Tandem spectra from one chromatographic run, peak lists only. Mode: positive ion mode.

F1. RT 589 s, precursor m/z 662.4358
1. 133.0651;0.14
2. 135.0789;0.15
3. 173.1523;0.20
4. 179.0698;0.17
5. 189.0496;0.23
6. 207.0626;0.15
7. 220.0710;0.16
8. 260.9430;0.16
9. 269.2424;0.20
10. 281.2466;0.16
11. 283.2646;0.30
12. 284.2654;0.21
13. 298.7347;0.15
14. 301.2122;0.25
15. 307.7376;0.16
16. 325.0933;0.16
17. 338.0970;0.15
18. 365.1311;1.00
19. 366.1338;0.18
20. 658.5019;0.22
21. 660.5188;0.14
22. 660.6039;0.19

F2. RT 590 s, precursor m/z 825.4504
1. 105.0304;0.09
2. 114.1019;0.06
3. 115.1138;0.06
4. 173.1522;0.05
5. 227.1975;0.05
6. 255.2195;0.05
7. 270.2122;0.05
8. 273.1818;0.05
9. 283.2522;0.09
10. 301.7127;0.07
11. 319.1877;0.05
12. 347.1610;0.05
13. 365.1332;1.00
14. 366.1364;0.28
15. 367.1531;0.05
16. 418.2034;0.05
17. 507.1095;0.05
18. 521.4059;0.05
19. 728.0016;0.06
20. 777.5135;0.05
21. 821.6751;0.06
22. 823.6824;0.06

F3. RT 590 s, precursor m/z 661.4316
1. 115.1084;0.14
2. 133.0669;0.14
3. 161.0566;0.24
4. 173.1516;0.24
5. 189.0489;0.17
6. 207.0630;0.34
7. 225.0733;0.34
8. 226.0732;0.22
9. 226.9460;0.16
10. 261.1072;0.14
11. 265.0734;0.19
12. 269.2442;0.20
13. 272.1933;0.14
14. 283.2585;0.13
15. 355.2061;0.39
16. 356.2151;0.13
17. 365.1337;1.00
18. 366.1413;0.38
19. 469.3407;0.15
20. 644.6034;0.16
21. 658.4994;0.22
22. 659.5071;0.18

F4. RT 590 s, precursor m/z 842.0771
1. 107.0861;0.04
2. 115.1112;0.11
3. 117.0903;0.11
4. 173.1501;0.28
5. 231.1961;0.05
6. 232.1997;0.06
7. 233.1696;0.05
8. 261.1097;0.04
9. 269.7126;0.04
10. 337.1017;0.15
11. 347.1660;0.06
12. 364.1771;0.04
13. 365.1374;0.10
14. 381.1078;0.13
15. 429.2758;0.05
16. 545.3548;0.05
17. 782.5369;0.07
18. 830.6038;0.05
19. 838.6341;0.53
20. 839.1376;1.00
21. 839.6385;0.53
22. 840.1388;0.36

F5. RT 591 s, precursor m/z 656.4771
1. 116.0834;0.10
2. 125.0454;0.10
3. 133.0636;0.25
4. 161.0585;0.34
5. 163.0738;0.15
6. 179.0683;0.30
7. 189.0504;0.35
8. 190.0551;0.12
9. 207.0624;0.49
10. 225.0733;0.85
11. 226.0783;0.11
12. 243.0817;0.51
13. 282.1305;0.11
14. 309.2790;0.11
15. 337.0989;0.14
16. 337.1973;0.11
17. 355.2089;0.84
18. 356.2125;0.23
19. 467.3362;1.00
20. 468.3368;0.28
21. 579.4619;0.26
22. 656.4846;0.25

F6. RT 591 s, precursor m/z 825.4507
1. 121.1007;0.09
2. 141.1121;0.07
3. 142.1118;0.07
4. 175.1345;0.08
5. 221.0722;0.07
6. 233.1699;0.07
7. 255.2332;0.13
8. 256.2334;0.12
9. 261.1070;0.07
10. 283.2582;0.11
11. 346.2061;0.07
12. 363.2727;0.08
13. 365.1344;1.00
14. 365.2915;0.07
15. 366.1390;0.23
16. 367.1357;0.13
17. 370.2939;0.07
18. 536.3709;0.07
19. 547.3949;0.07
20. 790.0207;0.07
21. 822.6939;0.18
22. 823.7021;0.18

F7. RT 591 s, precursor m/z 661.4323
1. 131.0835;0.12
2. 161.0610;0.12
3. 175.1264;0.26
4. 185.1308;0.12
5. 189.0667;0.13
6. 225.0761;0.26
7. 227.1995;0.18
8. 269.2392;0.17
9. 272.1977;0.13
10. 281.2484;0.19
11. 283.2641;0.36
12. 321.2510;0.13
13. 355.2044;0.14
14. 356.2180;0.16
15. 365.1335;1.00
16. 366.1330;0.41
17. 469.3425;0.15
18. 477.9037;0.13
19. 658.5031;0.36
20. 659.4446;0.13
21. 659.4949;0.21
22. 659.5692;0.14

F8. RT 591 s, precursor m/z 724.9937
1. 101.0947;0.02
2. 115.1098;0.09
3. 117.0895;0.08
4. 173.1510;0.10
5. 174.1533;0.03
6. 231.1894;0.03
7. 233.1727;0.04
8. 261.1035;0.03
9. 311.2155;0.02
10. 337.1032;0.06
11. 365.1353;0.03
12. 381.1101;0.03
13. 543.3770;0.02
14. 714.0377;0.03
15. 714.5422;0.06
16. 715.0417;0.02
17. 715.5453;0.02
18. 716.5267;0.02
19. 721.3054;0.02
20. 722.3193;0.04
21. 722.5513;1.00
22. 723.0535;0.64

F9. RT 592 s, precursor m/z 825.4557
1. 135.0002;0.07
2. 141.1061;0.07
3. 149.1384;0.08
4. 175.1317;0.08
5. 181.0588;0.08
6. 218.0846;0.07
7. 231.2006;0.08
8. 255.2279;0.16
9. 298.7397;0.07
10. 323.2997;0.07
11. 337.1057;0.12
12. 350.8899;0.08
13. 365.1347;1.00
14. 366.1383;0.23
15. 369.2650;0.07
16. 403.2352;0.07
17. 481.3216;0.07
18. 483.3504;0.08
19. 521.4011;0.07
20. 822.6840;0.09
21. 823.6645;0.07
22. 823.7079;0.10

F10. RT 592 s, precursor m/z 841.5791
1. 115.1104;0.24
2. 116.0833;0.06
3. 117.0893;0.22
4. 159.1387;0.08
5. 173.1517;0.21
6. 176.1434;0.06
7. 203.1609;0.06
8. 226.9487;0.06
9. 231.1942;0.22
10. 234.1756;0.09
11. 298.7397;0.06
12. 337.1021;0.07
13. 387.2635;0.07
14. 405.3119;0.07
15. 542.1089;0.08
16. 659.4766;0.06
17. 830.1213;0.08
18. 830.6163;0.08
19. 838.6346;0.94
20. 838.8305;0.07
21. 839.1380;1.00
22. 839.6389;0.71

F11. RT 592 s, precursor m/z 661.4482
1. 117.0912;0.11
2. 136.0533;0.11
3. 216.9234;0.13
4. 225.0697;0.16
5. 267.2267;0.13
6. 269.7188;0.11
7. 271.2523;0.13
8. 272.1994;0.12
9. 282.2530;0.11
10. 301.7194;0.11
11. 303.1889;0.11
12. 309.2794;0.16
13. 322.8743;0.13
14. 323.2567;0.12
15. 351.1294;0.11
16. 365.1326;1.00
17. 366.1342;0.21
18. 460.8300;0.11
19. 489.3586;0.14
20. 581.4504;0.14
21. 628.4392;0.11
22. 658.4996;0.15

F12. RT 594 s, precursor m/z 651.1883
1. 135.1089;0.05
2. 186.9867;0.05
3. 191.0649;0.06
4. 202.9259;0.05
5. 207.1019;0.06
6. 261.1027;0.13
7. 264.1224;0.06
8. 276.1500;0.07
9. 299.2383;0.05
10. 337.1031;1.00
11. 338.1055;0.12
12. 352.2358;0.07
13. 353.0796;0.05
14. 355.2066;0.04
15. 366.1377;0.06
16. 394.2474;0.06
17. 524.8117;0.04
18. 556.8169;0.05
19. 561.1461;0.05
20. 587.1361;0.05
21. 603.2878;0.05
22. 616.0562;0.05

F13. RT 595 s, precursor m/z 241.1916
1. 109.0993;0.36
2. 123.1157;1.00
3. 143.0019;0.34
4. 145.0619;0.45
5. 156.8896;0.42
6. 157.8823;0.45
7. 162.9942;0.34
8. 166.9754;0.34
9. 172.9940;0.36
10. 189.1325;0.39
11. 196.0910;0.37
12. 198.9366;0.37
13. 201.9741;0.81
14. 206.8960;0.40
15. 215.9292;0.42
16. 220.0711;0.47
17. 222.0664;0.37
18. 223.9904;0.36
19. 228.9540;0.44
20. 234.9644;0.37
21. 238.9429;0.39
22. 239.2442;0.36

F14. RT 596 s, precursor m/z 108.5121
1. 89.0059;0.72
2. 90.0046;0.76
3. 99.0126;1.00
4. 100.0083;0.93

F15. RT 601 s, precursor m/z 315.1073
1. 97.9644;0.06
2. 105.0275;0.32
3. 115.9582;0.06
4. 149.0103;0.05
5. 149.0511;1.00
6. 150.0541;0.11
7. 150.9825;0.04
8. 177.0807;0.70
9. 178.0846;0.16
10. 191.9504;0.05
11. 205.9611;0.05
12. 215.0263;0.05
13. 226.9534;0.05
14. 234.8714;0.05
15. 240.9707;0.05
16. 248.8927;0.04
17. 252.2279;0.05
18. 253.0179;0.05
19. 275.1769;0.05
20. 276.8813;0.05
21. 279.0092;0.04
22. 292.0496;0.05

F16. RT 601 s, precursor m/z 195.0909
1. 105.0270;1.00
2. 106.0302;0.28
3. 114.9733;0.06
4. 117.0165;0.05
5. 123.0358;0.30
6. 124.0422;0.07
7. 125.9590;0.06
8. 156.8799;0.07
9. 168.9672;0.07
10. 177.0771;0.08
11. 177.9979;0.06
12. 178.9913;0.06

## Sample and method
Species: Homo sapiens
MS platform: maXis
Preparation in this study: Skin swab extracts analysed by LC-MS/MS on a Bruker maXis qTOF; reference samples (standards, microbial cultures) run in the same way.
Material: skin swab
Data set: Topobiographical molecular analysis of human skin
